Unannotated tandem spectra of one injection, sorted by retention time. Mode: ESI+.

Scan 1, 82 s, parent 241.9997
134.998   1177
153.009   1104
162.993   2932
190.988   10000
218.983   9180

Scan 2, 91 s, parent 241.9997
134.999   1197
153.009   1181
162.994   2798
190.989   10000
218.984   9072

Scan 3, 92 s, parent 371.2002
137.068   508
138.052   828
175.118   690
179.090   3186
180.073   829
197.100   2140
215.099   994
235.056   573
251.135   1096
269.146   10000
270.129   543
294.140   822
311.167   1429

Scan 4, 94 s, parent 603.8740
193.921   415
212.841   457
214.840   414
215.991   620
216.014   10000
231.988   9756
237.996   500
253.970   2654
269.945   643
321.957   807
337.935   406
364.657   420
508.115   508

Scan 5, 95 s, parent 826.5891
103.848   467
122.924   1426
165.966   422
212.843   1871
218.971   431
251.030   805
262.015   423
262.788   477
316.762   459
338.800   1766
354.774   10000
370.748   7861
386.718   868
422.761   1843
438.735   2839
454.709   993

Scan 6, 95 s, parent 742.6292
122.924   1849
196.870   442
212.842   2439
338.800   2300
354.773   10000
370.748   6387
386.721   1213
422.764   703
438.734   1081
454.710   661
522.692   585

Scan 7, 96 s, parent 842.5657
122.924   698
212.842   1252
251.030   554
338.801   488
354.773   6890
364.791   496
370.747   10000
386.722   1483
422.761   927
438.734   2578
454.709   815

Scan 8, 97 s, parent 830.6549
122.924   9404
190.912   3660
206.886   10000
212.842   1321
214.839   656
251.030   749
258.900   1039
274.873   5845
290.847   1875
408.937   479

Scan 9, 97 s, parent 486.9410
235.057   5044
251.031   10000
318.938   403

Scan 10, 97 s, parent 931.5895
122.924   5625
124.922   1157
190.912   1783
192.909   400
206.886   10000
208.884   3931
208.972   1576
251.030   546
274.873   5825
274.905   551
276.872   1938
290.848   4246
292.846   2255

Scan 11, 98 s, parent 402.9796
209.008   1147
235.057   8047
251.031   10000
271.921   708

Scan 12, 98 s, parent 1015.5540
122.924   4060
124.922   422
190.911   880
192.998   969
206.886   5352
208.884   1389
208.972   10000
209.976   501
210.970   801
251.031   523
274.873   2834
276.873   952
276.960   986
290.847   3162
292.846   1041
292.934   2075
314.916   1254
330.892   517
360.922   549
398.877   626

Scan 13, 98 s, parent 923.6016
122.924   2272
187.814   661
190.913   528
206.885   2472
208.972   10000
210.970   1176
251.032   934
252.026   563
274.873   1843
290.846   1667
292.934   1479
400.967   577
606.845   551

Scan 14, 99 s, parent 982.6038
122.924   2297
161.831   479
192.998   1450
206.886   3655
208.885   576
208.972   10000
210.970   1415
251.030   1127
274.873   2219
290.847   1600
292.845   585
292.935   1394
314.916   687
343.943   554
363.008   584
398.877   497
400.961   609
525.013   522
565.212   497
586.499   529

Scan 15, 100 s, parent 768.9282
192.998   2194
208.972   10000
210.970   806
222.988   550
344.999   1853

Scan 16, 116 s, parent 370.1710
86.096   10000
132.101   5903
173.511   1376
174.793   475
235.576   472

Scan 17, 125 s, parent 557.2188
87.055   1488
93.079   496
131.069   491
133.060   10000
237.973   587
299.925   637
327.700   524

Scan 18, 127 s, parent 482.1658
103.054   617
120.080   10000
149.059   505
166.086   5591

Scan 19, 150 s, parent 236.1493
87.044   962
118.990   402
236.149   10000

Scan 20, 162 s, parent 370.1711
86.096   10000
132.101   5503
173.502   1925
173.521   1069

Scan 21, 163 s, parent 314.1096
89.689   426
98.497   418
113.522   437
152.056   10000
153.041   516
173.502   2031
173.520   1136
213.462   469
254.542   410

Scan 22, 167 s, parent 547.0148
85.034   491
139.003   622
151.921   567
173.001   582
191.013   770
216.992   3350
222.014   497
235.003   2712
239.013   2256
257.024   1267
264.993   999
267.007   2910
283.002   2913
285.021   496
292.987   1395
301.015   1489
310.998   9233
329.008   3860
336.977   4521
354.987   9048
372.998   10000
409.476   578

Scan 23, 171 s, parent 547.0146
163.018   523
173.003   565
216.992   2786
221.004   452
235.002   3215
239.013   2159
257.025   977
264.991   1254
267.007   2361
283.003   3772
292.988   1014
301.014   1606
310.998   9292
329.008   3843
336.978   3713
354.988   9736
372.998   10000
512.035   426

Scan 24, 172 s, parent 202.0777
130.065   9648
157.076   10000
185.071   566

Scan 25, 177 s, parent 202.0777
130.065   8350
157.076   10000
185.070   696
202.078   611

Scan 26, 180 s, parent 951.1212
344.066   466
362.077   2571
403.092   735
474.130   2183
492.140   10000

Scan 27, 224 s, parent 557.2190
87.055   1230
133.060   10000
230.246   489
275.093   441

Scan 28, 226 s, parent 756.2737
149.060   466
167.070   2507
181.086   3879
211.096   10000

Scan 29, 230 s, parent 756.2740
149.060   485
167.070   2710
181.086   3813
211.096   10000

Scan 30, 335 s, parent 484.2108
123.080   664
146.060   927
188.071   10000
205.097   1175
262.111   779

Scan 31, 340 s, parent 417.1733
191.104   1421
237.110   10000
255.065   1879
255.119   855
399.163   2054

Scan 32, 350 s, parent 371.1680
106.965   573
149.078   579
167.860   522
209.045   1393
371.168   10000

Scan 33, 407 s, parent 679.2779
269.080   1277
517.138   484
517.225   10000

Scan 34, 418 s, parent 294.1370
82.390   412
91.054   896
102.570   457
119.049   1698
136.075   10000
173.513   2605

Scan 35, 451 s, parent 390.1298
170.060   10000
173.501   2098
173.520   1152

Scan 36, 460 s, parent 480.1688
107.845   551
153.018   10000
301.071   2031
315.089   778

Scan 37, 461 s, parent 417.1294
255.065   3147
285.076   10000

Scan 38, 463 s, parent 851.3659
173.132   479
203.052   10000
393.189   3945
437.179   4883

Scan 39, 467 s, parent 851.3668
173.133   627
191.143   406
203.052   10000
393.190   3901
437.179   4626

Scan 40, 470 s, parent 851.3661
173.132   699
191.143   590
203.053   10000
393.188   3589
437.178   4700

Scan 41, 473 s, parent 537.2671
112.944   491
116.947   408
296.725   432
317.262   466
537.267   10000

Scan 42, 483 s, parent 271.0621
90.298   570
142.456   619
148.516   1245
159.504   553
167.016   679
173.510   1428
182.040   3103
198.511   565
271.060   10000

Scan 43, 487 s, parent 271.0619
121.028   1005
149.059   1016
181.032   3621
271.060   10000

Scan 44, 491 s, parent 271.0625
95.908   503
100.124   500
121.028   2188
145.064   591
149.059   1078
181.031   4900
271.060   10000

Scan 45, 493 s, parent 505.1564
137.059   447
142.340   468
153.186   492
170.060   10000
173.500   2874
173.518   2197

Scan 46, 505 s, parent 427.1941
93.982   294
129.053   291
173.912   347
179.033   3049
248.897   333
265.142   377
388.319   320
427.193   10000

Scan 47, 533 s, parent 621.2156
113.020   506
185.042   2467
201.037   1247
203.053   969
215.069   463
232.071   10000
233.078   3062
251.089   505
381.117   801
395.133   1495
407.133   1549
411.129   1820
459.165   711
621.219   6367

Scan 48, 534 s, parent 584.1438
153.018   1556
208.043   640
209.026   1071
254.017   415
254.048   10000

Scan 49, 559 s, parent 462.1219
209.027   470
301.070   1270
313.071   8062
325.071   804
327.088   492
328.058   671
339.086   938
343.081   10000
353.102   2015
367.082   3572
373.092   801
379.082   993
381.097   1035
391.082   709
397.092   1091
409.092   1500
427.103   2163
445.112   679

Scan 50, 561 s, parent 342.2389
192.174   443
210.185   7178
220.170   422
222.185   740
228.196   603
234.185   1826
236.201   1561
238.180   442
253.227   545
261.196   428
262.180   10000
266.175   412
279.207   547
280.192   508

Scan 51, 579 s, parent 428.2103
187.111   579
189.128   455
191.106   3606
203.143   798
205.122   1665
219.138   1489
231.138   2133
249.149   1212
271.169   10000

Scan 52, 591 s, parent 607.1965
105.069   517
122.026   582
133.065   1290
161.060   10000
193.086   3186
251.070   517

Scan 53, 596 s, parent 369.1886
147.044   635
151.039   674
157.193   516
165.896   515
175.039   2307
207.065   2261
207.135   582
245.043   695
274.208   520
283.061   1058
308.066   596
323.088   604
335.895   638
337.062   593
351.078   598
369.189   10000

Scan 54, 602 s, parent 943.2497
153.018   10000
177.019   777
179.035   964
191.034   2020
195.029   862
219.029   1975
249.040   622
261.040   1002
279.051   659
297.062   535
315.087   402
341.104   2354
367.083   656
493.115   797
517.118   884
601.139   2903
625.141   433

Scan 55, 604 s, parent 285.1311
199.093   212
242.057   1621
270.052   2927
285.131   10000

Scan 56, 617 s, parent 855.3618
249.145   1447
293.136   3477
311.146   743
353.156   2025
397.147   10000
437.215   787
481.204   1486

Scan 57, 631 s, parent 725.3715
355.174   480
541.380   591
553.742   508
660.378   567
725.373   10000

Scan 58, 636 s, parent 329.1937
81.070   924
93.069   501
95.085   603
109.101   610
121.064   1005
125.059   564
206.946   500
275.205   534
329.194   10000

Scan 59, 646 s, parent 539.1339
91.968   574
101.107   564
182.123   587
230.790   515
367.853   715
448.823   615
493.957   670
539.134   10000

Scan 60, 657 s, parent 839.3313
92.072   410
105.946   422
134.897   443
147.180   453
227.053   881
271.044   690
368.753   550
473.263   423
505.279   1104
547.288   10000
552.884   472
591.278   5293
709.338   1304
751.350   3716
795.343   1456
839.321   598

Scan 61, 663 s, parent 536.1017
90.124   537
137.023   10000
263.821   560
287.161   891
288.164   1150
302.701   693
329.184   646
400.086   731

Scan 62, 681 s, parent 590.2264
85.028   639
122.026   1326
144.913   518
162.021   653
191.105   569
197.063   10000
253.125   1484
269.084   5093
286.111   5757

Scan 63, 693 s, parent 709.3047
93.892   415
115.046   489
180.990   423
389.104   842
503.262   1473
620.960   457
623.304   2715
665.314   10000

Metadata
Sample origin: Sorghum bicolor
Acquired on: Orbitrap Fusion
Preparation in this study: Roots ground under dry ice, methanol-chloroform-water extraction, polar phase concentrated 5x; Acquity HSS T3 UPLC, water/acetonitrile with formic acid, Orbitrap Fusion, positive ESI, data-dependent HCD MS2.
Study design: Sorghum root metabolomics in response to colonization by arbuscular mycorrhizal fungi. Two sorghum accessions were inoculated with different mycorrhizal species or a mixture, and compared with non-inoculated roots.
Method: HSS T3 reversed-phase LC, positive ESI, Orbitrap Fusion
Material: root
Strain: accession PI29
Study: Sorghum Root Metabolomics
